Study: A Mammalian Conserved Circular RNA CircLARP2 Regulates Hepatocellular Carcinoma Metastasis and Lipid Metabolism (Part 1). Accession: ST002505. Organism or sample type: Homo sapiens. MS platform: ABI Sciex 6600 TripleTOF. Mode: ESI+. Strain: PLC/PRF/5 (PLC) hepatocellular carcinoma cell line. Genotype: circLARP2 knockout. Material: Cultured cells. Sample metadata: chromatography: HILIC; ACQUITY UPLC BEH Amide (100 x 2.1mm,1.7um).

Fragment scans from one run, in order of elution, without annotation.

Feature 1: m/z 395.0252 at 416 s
masses <- c(70.0636, 126.0551, 200.0438, 217.1078, 263.0965)
heights <- c(100, 100, 100, 100, 100)

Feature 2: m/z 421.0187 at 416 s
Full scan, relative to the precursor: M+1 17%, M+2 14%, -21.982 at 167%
masses <- c(145.0292, 189.0261, 220.9970, 222.9986, 223.0112, 245.0064, 254.9909, 276.9617, 340.0598, 421.0192)
heights <- c(20, 39, 39, 20, 39, 20, 20, 20, 20, 100)

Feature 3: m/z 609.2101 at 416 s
masses <- c(70.0636, 359.9804, 591.1763, 591.2173, 609.2048)
heights <- c(9, 9, 9, 9, 100)

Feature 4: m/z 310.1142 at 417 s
masses <- c(70.0625, 84.0460, 85.0473, 96.0429, 97.0232, 97.0495, 98.0599, 102.0573, 114.0541, 126.0522, 127.0370, 130.0464, 143.0545, 144.0580, 145.0667, 160.0513, 161.0644, 213.1202)
heights <- c(100, 100, 50, 50, 100, 50, 100, 50, 100, 50, 50, 100, 50, 50, 50, 50, 50, 100)

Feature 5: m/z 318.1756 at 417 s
masses <- c(70.0660, 112.0877, 130.0929, 172.1065, 189.1211, 189.1423, 196.0889, 198.9604, 198.9743, 238.1164, 241.1116, 242.0945, 255.1439, 273.1448, 273.1634)
heights <- c(100, 25, 25, 75, 25, 25, 25, 25, 75, 25, 50, 75, 25, 25, 25)

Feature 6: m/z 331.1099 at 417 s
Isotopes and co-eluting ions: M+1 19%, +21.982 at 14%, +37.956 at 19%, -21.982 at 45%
masses <- c(98.9763, 115.0844, 126.0506, 128.0224, 143.0226, 175.1134, 181.0634, 226.0584, 269.1003, 286.0746, 286.1008, 287.1023)
heights <- c(33, 33, 33, 33, 33, 67, 33, 100, 33, 33, 33, 33)

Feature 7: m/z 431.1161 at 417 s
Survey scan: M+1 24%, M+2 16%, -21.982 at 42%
masses <- c(70.0660, 197.1174, 415.1585, 431.1167)
heights <- c(33, 33, 33, 100)

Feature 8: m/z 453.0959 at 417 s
masses <- c(136.0645, 137.0597, 333.0408, 436.0735)
heights <- c(100, 25, 25, 50)

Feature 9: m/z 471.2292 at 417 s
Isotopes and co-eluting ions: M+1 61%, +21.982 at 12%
masses <- c(133.0312, 213.1263, 384.1394, 401.1797, 408.1420, 471.2347)
heights <- c(11, 11, 11, 11, 11, 100)

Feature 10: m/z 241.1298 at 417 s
masses <- c(86.0559, 93.0493, 98.9790, 109.0790, 110.0705, 153.0574)
heights <- c(25, 25, 50, 50, 100, 25)

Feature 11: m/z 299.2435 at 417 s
masses <- c(72.0787, 80.9699, 124.0752, 124.0924, 137.0596, 170.0937)
heights <- c(25, 25, 50, 100, 25, 25)

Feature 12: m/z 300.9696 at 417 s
masses <- c(70.0660, 124.9329)
heights <- c(100, 50)

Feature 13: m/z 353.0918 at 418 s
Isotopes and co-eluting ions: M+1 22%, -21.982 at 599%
masses <- c(132.0055, 150.0060, 177.0694, 248.0537, 353.0954)
heights <- c(33, 33, 33, 33, 100)

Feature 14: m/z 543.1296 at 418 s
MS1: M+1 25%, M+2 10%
masses <- c(543.0955, 543.1381, 543.1708, 543.1905, 543.2462, 543.3444, 543.4230)
heights <- c(38, 100, 25, 13, 13, 25, 13)

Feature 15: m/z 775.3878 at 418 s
masses <- c(271.0632, 606.3268, 607.3133, 775.3969)
heights <- c(50, 100, 50, 100)

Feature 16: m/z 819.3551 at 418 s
masses <- c(774.9196, 819.3507)
heights <- c(33, 100)

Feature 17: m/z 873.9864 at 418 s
masses <- c(586.2332)
heights <- c(100)

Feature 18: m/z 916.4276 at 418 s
masses <- c(874.4648)
heights <- c(100)

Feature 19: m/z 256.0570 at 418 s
masses <- c(110.0750, 114.9518, 142.9621)
heights <- c(100, 100, 100)

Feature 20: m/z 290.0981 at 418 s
masses <- c(44.0506, 72.0776, 84.0421, 87.0508, 115.0467, 145.0582)
heights <- c(50, 50, 50, 100, 50, 50)

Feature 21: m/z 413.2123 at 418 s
masses <- c(110.0647, 129.1027, 221.0935, 249.0996, 266.1671, 267.1055, 284.1741, 290.0529, 395.2016)
heights <- c(100, 50, 50, 50, 50, 50, 100, 50, 50)

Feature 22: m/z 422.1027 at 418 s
masses <- c(97.0288, 112.1174, 198.9724, 266.9517, 302.1840)
heights <- c(100, 33, 33, 33, 33)

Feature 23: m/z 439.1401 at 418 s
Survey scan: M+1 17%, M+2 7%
masses <- c(70.0649, 277.0793, 277.0909, 342.1991)
heights <- c(25, 100, 100, 25)

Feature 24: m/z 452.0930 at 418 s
masses <- c(97.0246, 136.0679, 227.0653)
heights <- c(14, 100, 14)

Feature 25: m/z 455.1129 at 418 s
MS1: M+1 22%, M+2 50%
masses <- c(70.0637, 216.0536, 243.0685, 357.1101, 367.2023)
heights <- c(100, 50, 50, 50, 50)

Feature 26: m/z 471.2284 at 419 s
masses <- c(70.0661, 212.0651, 213.1120, 215.1189, 384.1560)
heights <- c(100, 50, 50, 50, 100)

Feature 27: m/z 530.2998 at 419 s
masses <- c(353.0851, 530.2958)
heights <- c(33, 100)

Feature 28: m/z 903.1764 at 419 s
masses <- c(574.1333, 574.1771, 768.1091, 768.1559)
heights <- c(100, 25, 25, 25)

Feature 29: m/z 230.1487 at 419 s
masses <- c(59.0637, 70.0696, 84.0769, 86.0938, 129.1059, 142.0914)
heights <- c(50, 100, 50, 50, 50, 50)

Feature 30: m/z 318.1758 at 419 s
masses <- c(60.0549, 70.0637, 112.0832, 129.0692, 130.0833, 156.0780, 172.0991, 172.1139, 189.1269, 189.1423, 190.1060, 196.0948, 198.9664, 198.9822, 213.1284, 228.0955, 241.1225, 242.0989)
heights <- c(50, 100, 50, 50, 100, 50, 50, 100, 50, 100, 50, 50, 50, 50, 50, 50, 50, 50)
